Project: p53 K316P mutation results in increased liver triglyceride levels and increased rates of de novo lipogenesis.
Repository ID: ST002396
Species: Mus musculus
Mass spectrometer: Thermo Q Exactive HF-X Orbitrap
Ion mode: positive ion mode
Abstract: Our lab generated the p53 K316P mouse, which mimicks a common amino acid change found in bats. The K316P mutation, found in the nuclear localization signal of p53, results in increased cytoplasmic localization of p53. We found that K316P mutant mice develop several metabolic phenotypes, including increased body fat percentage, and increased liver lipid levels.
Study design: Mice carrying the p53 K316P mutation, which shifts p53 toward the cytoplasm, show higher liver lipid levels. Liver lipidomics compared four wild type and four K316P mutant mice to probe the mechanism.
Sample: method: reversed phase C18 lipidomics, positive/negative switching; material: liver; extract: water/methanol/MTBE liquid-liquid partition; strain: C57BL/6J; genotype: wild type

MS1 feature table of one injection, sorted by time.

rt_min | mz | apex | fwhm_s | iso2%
11.09 | 1634.212 | 1.1e7 | 5 | 70
11.09 | 1592.164 | 1.1e7 | 6 | -
11.09 | 876.589 | 8.8e6 | 8 | -
11.09 | 1542.183 | 8.8e6 | 8 | 67
11.09 | 1520.167 | 8.3e6 | 5 | -
11.09 | 1606.169 | 7.1e6 | 8 | -
11.09 | 218.672 | 7.1e6 | 10 | -
11.09 | 245.226 | 6.9e6 | 6 | -
11.09 | 1625.224 | 5.9e6 | 6 | -
11.09 | 725.510 | 4.3e6 | 6 | -
11.09 | 1533.165 | 3.9e6 | 9 | -
11.11 | 1546.179 | 1.6e7 | 8 | -
11.11 | 1652.255 | 1.6e7 | 13 | -
11.11 | 1572.194 | 1.6e7 | 9 | -
11.11 | 800.556 | 1.2e7 | 6 | -
11.11 | 1556.159 | 9.0e6 | 9 | -
11.11 | 751.523 | 8.2e6 | 9 | -
11.11 | 1516.169 | 8.0e6 | 6 | 70
11.11 | 218.675 | 6.2e6 | 8 | -
11.11 | 1648.226 | 6.2e6 | 6 | -
11.11 | 788.216 | 5.3e6 | 6 | -
11.11 | 524.371 | 4.4e6 | 6 | -
11.13 | 728.559 | 3.0e7 | 6 | -
11.13 | 1598.210 | 2.5e7 | 6 | -
11.13 | 780.627 | 1.3e7 | 6 | -
11.13 | 872.654 | 8.5e6 | 5 | -
11.13 | 1187.751 | 6.5e6 | 8 | -
11.13 | 682.585 | 5.6e6 | 16 | -
11.13 | 587.541 | 4.8e6 | 8 | -
11.13 | 1403.110 | 2.5e6 | 5 | -
11.13 | 1491.154 | 2.3e6 | 9 | -
11.15 | 799.642 | 7.5e6 | 7 | -
11.15 | 578.660 | 1.9e6 | 9 | -
11.17 | 1547.252 | 2.7e7 | 8 | 52
11.17 | 849.622 | 1.1e7 | 7 | -
11.17 | 704.584 | 7.7e6 | 5 | -
11.17 | 1521.235 | 7.0e6 | 5 | -
11.17 | 1680.284 | 2.4e6 | 10 | -
11.20 | 1623.344 | 1.9e7 | 5 | -
11.20 | 778.575 | 1.8e7 | 7 | -
11.20 | 1654.270 | 1.6e7 | 12 | 42
11.20 | 1596.317 | 1.6e7 | 7 | 55
11.20 | 1595.254 | 1.2e7 | 5 | -
11.20 | 734.606 | 1.0e7 | 5 | -
11.20 | 1624.220 | 1.0e7 | 14 | -
11.20 | 741.628 | 9.9e6 | 5 | -
11.20 | 793.658 | 9.5e6 | 7 | -
11.20 | 1621.272 | 8.8e6 | 5 | -
11.20 | 1569.237 | 8.4e6 | 5 | -
11.20 | 1647.283 | 7.5e6 | 5 | -
11.20 | 876.647 | 6.2e6 | 8 | -
11.20 | 673.577 | 5.7e6 | 5 | -
11.20 | 1660.264 | 4.0e6 | 5 | -
11.20 | 1502.931 | 3.9e6 | 5 | -
11.20 | 851.630 | 2.8e6 | 5 | -
11.22 | 730.573 | 3.3e7 | 7 | 12
11.22 | 1470.906 | 2.3e7 | 5 | 40
11.22 | 1544.293 | 2.1e7 | 7 | 53
11.22 | 589.556 | 1.7e7 | 7 | 8
11.22 | 874.669 | 1.3e7 | 7 | -
11.22 | 1650.240 | 1.0e7 | 4 | -
11.22 | 548.541 | 9.4e6 | 7 | -
11.22 | 363.289 | 7.0e6 | 8 | -
11.22 | 1492.888 | 6.5e6 | 7 | 52
11.22 | 645.545 | 6.3e6 | 21 | -
11.22 | 722.548 | 5.7e6 | 7 | -
11.22 | 1452.894 | 4.8e6 | 5 | 51
11.22 | 1638.265 | 3.7e6 | 5 | -
11.22 | 1662.273 | 3.0e6 | 8 | -
11.22 | 1640.253 | 2.8e6 | 5 | -
11.24 | 852.589 | 2.5e7 | 9 | 21
11.24 | 681.580 | 8.5e6 | 18 | -
11.24 | 777.541 | 7.0e6 | 9 | -
11.24 | 662.572 | 6.5e6 | 17 | -
11.24 | 767.643 | 5.6e6 | 12 | -
11.24 | 643.567 | 4.0e6 | 8 | -
11.24 | 844.581 | 1.4e6 | 8 | -
11.26 | 1610.212 | 2.5e7 | 5 | 48
11.26 | 1560.198 | 7.6e6 | 8 | 70
11.26 | 755.578 | 7.2e6 | 9 | -
11.26 | 900.684 | 6.6e6 | 6 | -
11.26 | 574.557 | 5.8e6 | 8 | -
11.26 | 1526.156 | 3.8e6 | 8 | 58
11.26 | 1555.220 | 3.8e6 | 8 | 80
11.26 | 1550.147 | 3.2e6 | 12 | -
11.26 | 829.681 | 3.0e6 | 11 | -
11.26 | 600.572 | 3.0e6 | 11 | -
11.26 | 1619.180 | 2.7e6 | 5 | -
11.26 | 837.685 | 2.5e6 | 8 | -
11.26 | 262.253 | 2.3e6 | 8 | -
11.26 | 601.576 | 2.1e6 | 5 | -
11.29 | 1542.149 | 3.1e7 | 5 | 56
11.29 | 1592.164 | 3.0e7 | 5 | 59
11.29 | 346.334 | 2.2e7 | 5 | -
11.29 | 605.584 | 1.6e7 | 5 | -
11.29 | 299.258 | 1.6e7 | 5 | -
11.29 | 579.535 | 1.3e7 | 6 | -
11.29 | 720.555 | 1.3e7 | 6 | -
11.29 | 615.497 | 1.1e7 | 9 | -
11.29 | 1564.129 | 1.0e7 | 6 | 54
11.29 | 766.576 | 8.8e6 | 6 | -
11.29 | 853.651 | 8.7e6 | 8 | -
11.29 | 1568.163 | 8.5e6 | 8 | -
11.29 | 626.513 | 7.8e6 | 4 | -
11.29 | 642.516 | 6.8e6 | 9 | -
11.29 | 1615.147 | 5.0e6 | 5 | -
11.29 | 649.519 | 4.1e6 | 8 | -
11.29 | 369.337 | 3.7e6 | 5 | -
11.29 | 834.541 | 3.7e6 | 5 | 92
11.29 | 1534.177 | 2.4e6 | 16 | -
11.29 | 537.488 | 1.9e6 | 17 | -
11.29 | 1538.114 | 1.8e6 | 5 | -
11.29 | 892.746 | 1.7e6 | 5 | -
11.31 | 730.603 | 1.5e7 | 5 | 14
11.31 | 764.641 | 1.3e7 | 11 | 18
11.31 | 1492.133 | 9.0e6 | 6 | 53
11.31 | 870.634 | 7.3e6 | 6 | -
11.31 | 790.532 | 5.4e6 | 9 | -
11.31 | 1518.145 | 5.2e6 | 8 | 40
11.31 | 1514.117 | 5.1e6 | 5 | 102
11.31 | 602.588 | 3.7e6 | 11 | -
11.31 | 1540.131 | 3.5e6 | 11 | -
11.31 | 475.379 | 3.3e6 | 5 | -
11.31 | 563.504 | 3.2e6 | 7 | -
11.31 | 751.528 | 3.0e6 | 7 | -
11.31 | 828.551 | 2.4e6 | 24 | -
11.31 | 1588.125 | 2.2e6 | 9 | -
11.31 | 1571.173 | 2.0e6 | 7 | -
11.31 | 1107.787 | 1.4e6 | 24 | -
11.31 | 467.374 | 1.3e6 | 13 | -
11.33 | 830.607 | 9.5e6 | 5 | -
11.33 | 780.553 | 7.6e6 | 28 | -
11.33 | 819.645 | 7.2e6 | 7 | -
11.33 | 833.588 | 5.4e6 | 20 | -
11.33 | 878.663 | 5.2e6 | 11 | -
11.33 | 804.552 | 4.8e6 | 19 | -
11.33 | 856.583 | 1.9e6 | 19 | -
11.33 | 719.543 | 1.7e6 | 5 | -
11.35 | 341.305 | 2.9e7 | 7 | -
11.35 | 548.504 | 2.5e7 | 7 | -
11.35 | 830.649 | 2.4e7 | 7 | -
11.35 | 707.502 | 2.2e7 | 7 | 15
11.35 | 552.609 | 1.7e7 | 5 | -
11.35 | 385.274 | 9.3e6 | 7 | -
11.35 | 626.588 | 8.8e6 | 11 | -
11.35 | 651.535 | 8.7e6 | 8 | -
11.35 | 475.415 | 8.1e6 | 7 | -
11.35 | 628.603 | 6.5e6 | 7 | -
11.35 | 666.581 | 6.1e6 | 7 | -
11.35 | 419.352 | 4.4e6 | 5 | -
11.35 | 569.434 | 2.4e6 | 5 | -
11.35 | 205.122 | 2.4e6 | 5 | -
11.35 | 877.804 | 1.2e6 | 9 | -
11.37 | 738.625 | 3.4e7 | 5 | 13
11.37 | 862.630 | 2.7e7 | 7 | -
11.37 | 790.657 | 1.8e7 | 7 | 19
11.37 | 576.572 | 1.3e7 | 5 | -
11.37 | 756.631 | 1.2e7 | 12 | -
11.37 | 826.572 | 1.1e7 | 7 | -
11.37 | 550.629 | 1.0e7 | 13 | -
11.37 | 264.269 | 6.2e6 | 7 | -
11.37 | 878.605 | 3.9e6 | 7 | -
11.37 | 653.550 | 3.7e6 | 19 | -
11.37 | 668.531 | 3.6e6 | 12 | -
11.37 | 816.548 | 2.4e6 | 11 | -
11.37 | 848.559 | 2.3e6 | 8 | -
11.37 | 714.605 | 1.7e6 | 7 | -
11.37 | 757.594 | 1.5e6 | 5 | -
11.37 | 795.607 | 1.4e6 | 9 | -
11.37 | 837.548 | 1.2e6 | 9 | -
11.40 | 852.646 | 2.6e7 | 5 | -
11.40 | 794.565 | 1.6e7 | 9 | -
11.40 | 663.573 | 8.6e6 | 7 | -
11.40 | 788.669 | 7.0e6 | 5 | -
11.40 | 888.646 | 6.8e6 | 8 | -
11.40 | 1576.165 | 6.5e6 | 8 | 54
11.40 | 844.620 | 5.3e6 | 5 | -
11.40 | 1546.166 | 3.6e6 | 11 | -
11.40 | 491.374 | 2.9e6 | 12 | -
11.40 | 697.577 | 2.5e6 | 11 | -
11.40 | 769.595 | 2.1e6 | 12 | -
11.40 | 296.295 | 1.8e6 | 64 | -
11.40 | 493.389 | 1.5e6 | 20 | -
11.42 | 587.549 | 3.4e7 | 7 | -
11.42 | 666.688 | 2.5e7 | 5 | 11
11.42 | 652.672 | 1.9e7 | 5 | -
11.42 | 639.571 | 1.7e7 | 7 | -
11.42 | 309.327 | 1.0e7 | 5 | -
11.42 | 389.305 | 9.7e6 | 7 | -
11.42 | 281.295 | 9.2e6 | 5 | -
11.42 | 1552.168 | 8.9e6 | 7 | 51
11.42 | 629.512 | 8.1e6 | 7 | -
11.42 | 853.679 | 8.1e6 | 8 | -
11.42 | 589.519 | 6.4e6 | 8 | -
11.42 | 392.293 | 5.1e6 | 7 | -
11.42 | 1295.366 | 4.2e6 | 5 | -
11.42 | 624.556 | 3.8e6 | 7 | -
11.42 | 327.337 | 3.4e6 | 5 | -
11.42 | 704.583 | 3.4e6 | 8 | -
11.42 | 824.557 | 3.1e6 | 8 | -
11.42 | 327.290 | 2.7e6 | 8 | -
11.42 | 299.306 | 2.6e6 | 5 | -
11.42 | 294.316 | 2.0e6 | 5 | -
11.42 | 669.581 | 1.8e6 | 5 | -
11.42 | 538.539 | 1.1e6 | 19 | -
11.42 | 332.331 | 1.0e6 | 19 | -
11.44 | 850.669 | 3.3e7 | 7 | -
11.44 | 916.680 | 1.5e7 | 5 | 21
11.44 | 835.666 | 6.4e6 | 5 | -
11.44 | 781.657 | 4.1e6 | 9 | -
11.44 | 517.462 | 3.8e6 | 7 | -
11.44 | 872.651 | 3.2e6 | 9 | -
11.44 | 768.589 | 1.9e6 | 9 | -
11.44 | 381.337 | 1.8e6 | 5 | -
11.44 | 678.567 | 1.4e6 | 7 | -
11.46 | 854.662 | 6.2e6 | 11 | -
11.46 | 1197.798 | 5.4e6 | 5 | 58
11.46 | 523.452 | 2.9e6 | 7 | -
11.46 | 268.264 | 2.3e6 | 30 | -
11.46 | 1176.815 | 1.6e6 | 5 | -
11.46 | 739.527 | 1.2e6 | 8 | -
11.46 | 765.578 | 1.1e6 | 19 | -
11.49 | 806.607 | 2.9e7 | 11 | -
11.49 | 876.685 | 2.1e7 | 7 | 14
11.49 | 1466.911 | 2.0e7 | 7 | 42
11.49 | 846.637 | 1.2e7 | 7 | -
11.49 | 665.587 | 1.1e7 | 16 | -
11.49 | 912.646 | 5.9e6 | 7 | -
11.49 | 723.554 | 3.3e6 | 12 | -
11.49 | 719.602 | 2.5e6 | 12 | -
11.49 | 664.626 | 1.9e6 | 8 | -
11.49 | 612.593 | 1.6e6 | 8 | -
11.49 | 267.211 | 1.4e6 | 8 | -
11.49 | 463.379 | 1.1e6 | 9 | -
11.51 | 770.604 | 1.9e7 | 7 | -
11.51 | 736.562 | 1.4e7 | 5 | -
11.51 | 783.610 | 1.2e7 | 5 | -
11.51 | 755.644 | 7.6e6 | 7 | -
11.51 | 1501.949 | 6.2e6 | 7 | 52
11.51 | 642.591 | 6.0e6 | 7 | -
11.51 | 1573.325 | 4.7e6 | 5 | -
11.51 | 850.629 | 3.8e6 | 12 | -
11.51 | 573.488 | 1.6e6 | 23 | -
11.51 | 703.548 | 1.2e6 | 7 | -
11.51 | 620.598 | 1.2e6 | 15 | -
11.53 | 1171.782 | 1.3e7 | 5 | 30
11.53 | 1281.843 | 7.2e6 | 8 | 31
11.53 | 794.688 | 6.9e6 | 7 | -
11.53 | 1149.800 | 5.7e6 | 7 | -
11.53 | 872.770 | 5.7e6 | 12 | -
11.53 | 614.588 | 4.9e6 | 7 | -
11.53 | 654.581 | 4.2e6 | 5 | -
11.53 | 781.556 | 4.0e6 | 17 | -
11.53 | 1263.831 | 4.0e6 | 8 | -
11.53 | 875.789 | 3.8e6 | 31 | -
11.53 | 692.583 | 3.4e6 | 8 | -
11.53 | 898.784 | 3.1e6 | 16 | -
11.53 | 900.801 | 2.9e6 | 26 | -
11.53 | 1132.786 | 2.6e6 | 5 | -
11.53 | 805.556 | 2.5e6 | 32 | -
11.53 | 757.557 | 2.2e6 | 31 | -
11.53 | 830.567 | 2.1e6 | 32 | -
11.53 | 714.578 | 2.1e6 | 8 | -
11.53 | 848.768 | 2.0e6 | 11 | -
11.53 | 879.742 | 2.0e6 | 23 | -
11.53 | 1156.771 | 1.9e6 | 5 | -
11.53 | 343.296 | 1.5e6 | 30 | -
11.53 | 897.774 | 1.4e6 | 15 | -
11.53 | 626.521 | 1.4e6 | 11 | -
11.53 | 697.538 | 1.2e6 | 12 | -
11.53 | 324.326 | 1.1e6 | 12 | -
11.55 | 807.611 | 1.3e7 | 11 | -
11.55 | 729.583 | 1.3e7 | 5 | -
11.55 | 751.564 | 1.2e7 | 5 | -
11.55 | 1265.847 | 1.0e7 | 5 | -
11.55 | 693.543 | 9.5e6 | 7 | -
11.55 | 545.509 | 8.8e6 | 5 | -
11.55 | 427.285 | 8.6e6 | 7 | -
11.55 | 632.635 | 7.8e6 | 8 | -
11.55 | 562.557 | 7.6e6 | 7 | -
11.55 | 671.563 | 7.5e6 | 7 | -
11.55 | 688.588 | 6.5e6 | 7 | -
11.55 | 794.643 | 6.3e6 | 7 | -
11.55 | 767.540 | 6.0e6 | 8 | -
11.55 | 684.555 | 4.5e6 | 8 | -
11.55 | 648.629 | 4.3e6 | 5 | -
11.55 | 602.549 | 4.1e6 | 5 | -
11.55 | 1287.830 | 3.7e6 | 5 | -
11.55 | 1247.837 | 3.6e6 | 5 | -
11.55 | 689.512 | 2.6e6 | 5 | -
11.55 | 728.579 | 2.4e6 | 5 | -
11.55 | 750.559 | 2.3e6 | 11 | -
11.55 | 1189.765 | 2.2e6 | 8 | -
11.55 | 250.253 | 1.5e6 | 10 | -
11.55 | 840.578 | 1.5e6 | 8 | -
11.55 | 659.593 | 1.1e6 | 11 | -
11.55 | 290.269 | 9.5e5 | 14 | -
11.58 | 287.237 | 2.2e7 | 5 | -
11.58 | 824.616 | 1.9e7 | 7 | -
11.58 | 269.227 | 1.5e7 | 5 | -
11.58 | 683.597 | 1.1e7 | 7 | -
11.58 | 666.640 | 1.1e7 | 7 | -
11.58 | 812.547 | 4.2e6 | 28 | -
11.58 | 619.565 | 4.1e6 | 9 | -
11.58 | 203.180 | 3.6e6 | 5 | -
11.58 | 588.573 | 2.5e6 | 7 | -
11.58 | 698.593 | 2.3e6 | 18 | -
11.58 | 340.394 | 2.1e6 | 30 | -
11.58 | 691.606 | 1.6e6 | 5 | -
11.58 | 425.326 | 1.3e6 | 12 | -
11.58 | 365.278 | 1.2e6 | 22 | -
11.58 | 284.331 | 1.1e6 | 26 | -
11.60 | 802.573 | 1.9e7 | 5 | -
11.60 | 803.667 | 9.7e6 | 12 | -
11.60 | 778.656 | 6.0e6 | 7 | -
11.60 | 1262.051 | 5.5e6 | 5 | 72
11.60 | 420.324 | 5.3e6 | 5 | -
11.60 | 824.557 | 5.1e6 | 7 | -
11.60 | 680.583 | 3.2e6 | 9 | -
11.60 | 1108.776 | 3.0e6 | 7 | -
11.60 | 884.675 | 2.4e6 | 5 | -
11.60 | 616.603 | 2.0e6 | 7 | -
11.60 | 1288.065 | 2.0e6 | 5 | -
11.60 | 483.369 | 1.9e6 | 16 | -
11.60 | 682.635 | 1.8e6 | 10 | -
11.60 | 849.703 | 1.6e6 | 7 | -
11.60 | 862.672 | 1.5e6 | 5 | -
11.60 | 712.609 | 1.1e6 | 14 | -
11.60 | 522.598 | 9.9e5 | 19 | -
11.60 | 597.487 | 9.3e5 | 14 | -
11.62 | 633.485 | 2.9e7 | 7 | -
11.62 | 551.504 | 2.7e7 | 10 | 6
11.62 | 591.496 | 2.1e7 | 7 | -
11.62 | 1212.035 | 1.7e7 | 7 | 33
11.62 | 640.624 | 1.6e7 | 7 | -
11.62 | 744.627 | 1.3e7 | 7 | -
11.62 | 718.611 | 1.1e7 | 5 | -
11.62 | 595.530 | 9.2e6 | 5 | -
11.62 | 622.614 | 7.2e6 | 5 | -
11.62 | 1090.761 | 6.5e6 | 172 | -
11.62 | 586.541 | 6.2e6 | 5 | -
11.62 | 1186.019 | 5.2e6 | 5 | -
11.62 | 265.253 | 3.7e6 | 7 | -
11.62 | 830.689 | 2.7e6 | 15 | -
11.62 | 495.441 | 1.8e6 | 32 | -
11.62 | 607.471 | 1.8e6 | 5 | -
11.62 | 411.347 | 1.7e6 | 8 | -
11.62 | 607.392 | 1.7e6 | 24 | -
11.62 | 531.406 | 1.6e6 | 7 | -
11.62 | 388.394 | 1.3e6 | 27 | -
11.62 | 834.525 | 1.0e6 | 5 | -
11.62 | 327.253 | 9.7e5 | 11 | -
11.62 | 520.510 | 9.2e5 | 8 | -
11.62 | 665.461 | 9.2e5 | 8 | -
11.64 | 730.573 | 2.7e7 | 7 | -
11.64 | 659.502 | 2.1e7 | 7 | 14
11.64 | 1238.051 | 1.1e7 | 7 | 42
11.64 | 621.546 | 9.8e6 | 8 | -
11.64 | 914.661 | 4.2e6 | 6 | -
11.64 | 589.555 | 3.6e6 | 7 | -
11.64 | 704.558 | 3.5e6 | 6 | -
11.64 | 467.410 | 2.4e6 | 7 | -
11.64 | 439.379 | 2.4e6 | 8 | -
11.64 | 656.619 | 2.1e6 | 10 | -
11.64 | 1201.867 | 2.1e6 | 32 | -
11.64 | 383.316 | 1.9e6 | 11 | -
11.64 | 392.293 | 1.8e6 | 6 | -
11.64 | 896.771 | 1.6e6 | 27 | -
11.67 | 629.551 | 2.3e7 | 8 | -
11.67 | 752.640 | 1.7e7 | 5 | -
11.67 | 365.305 | 1.0e7 | 5 | -
11.67 | 770.646 | 6.2e6 | 9 | -
11.67 | 848.617 | 5.6e6 | 5 | -
11.67 | 737.569 | 5.5e6 | 5 | -
11.67 | 808.621 | 5.1e6 | 7 | -
11.67 | 561.525 | 4.8e6 | 5 | -
11.67 | 918.694 | 4.3e6 | 7 | -
11.67 | 475.379 | 1.4e6 | 8 | -
11.69 | 782.606 | 3.2e7 | 7 | -
11.69 | 888.645 | 2.2e7 | 4 | -
11.69 | 641.586 | 1.5e7 | 7 | -
11.69 | 864.645 | 9.1e6 | 9 | -
11.69 | 732.587 | 9.0e6 | 7 | -
11.69 | 367.321 | 8.2e6 | 7 | -
11.69 | 591.570 | 7.3e6 | 7 | -
11.69 | 828.589 | 5.0e6 | 5 | -
11.69 | 630.619 | 2.6e6 | 16 | -
11.71 | 337.274 | 2.9e7 | 8 | -
11.71 | 776.593 | 2.4e7 | 7 | -
11.71 | 1679.348 | 1.5e7 | 4 | -
11.71 | 706.574 | 5.5e6 | 5 | -
11.73 | 1681.355 | 1.5e7 | 5 | -
11.73 | 1633.376 | 1.1e7 | 5 | -
11.73 | 1653.323 | 1.1e7 | 7 | -
11.73 | 529.463 | 6.7e6 | 5 | -
11.73 | 310.310 | 6.6e6 | 8 | -
11.73 | 756.588 | 6.3e6 | 9 | -
11.73 | 1595.256 | 6.0e6 | 12 | -
11.73 | 566.551 | 5.2e6 | 5 | -
11.73 | 775.667 | 5.0e6 | 7 | -
